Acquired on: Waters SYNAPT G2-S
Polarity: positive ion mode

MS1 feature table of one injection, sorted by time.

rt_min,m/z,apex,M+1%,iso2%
0.30,396.792,2.4e2,-,-
0.37,207.985,1.9e2,-,-
0.63,109.077,2.9e3,-,-
0.71,111.056,1.9e3,-,-
0.71,142.949,1.7e3,-,-
0.77,124.088,3.1e3,-,-
0.77,116.071,3.0e3,-,-
0.77,218.988,2.6e3,-,-
0.77,118.062,1.5e3,-,-
0.77,332.094,1.4e3,-,-
0.77,181.008,1.0e3,-,-
0.77,159.077,7.9e2,-,-
0.85,258.980,2.9e3,-,-
0.85,155.082,2.8e3,-,-
0.85,150.078,2.7e3,-,-
0.85,152.071,1.9e3,-,-
0.85,186.022,1.5e3,-,-
0.85,274.954,1.4e3,-,-
0.85,146.118,1.2e3,-,-
0.85,291.130,7.6e2,-,-
0.91,226.069,3.0e3,-,-
0.91,313.064,1.7e3,-,-
0.91,126.056,1.6e3,-,-
0.91,255.096,1.5e3,-,-
0.91,228.085,1.3e3,-,-
0.91,187.108,1.3e3,-,-
0.91,299.933,9.8e2,-,-
0.91,242.982,8.8e2,-,-
0.91,140.035,5.8e2,-,-
0.99,245.150,2.4e3,-,-
0.99,124.051,2.2e3,-,-
0.99,227.102,1.4e3,-,-
0.99,173.961,1.3e3,-,-
0.99,295.086,1.1e3,-,-
1.05,196.096,2.5e3,-,-
1.05,284.074,2.1e3,-,-
1.05,418.131,2.1e3,-,-
1.05,230.114,1.9e3,-,-
1.05,227.139,1.6e3,-,-
1.05,286.073,9.4e2,-,-
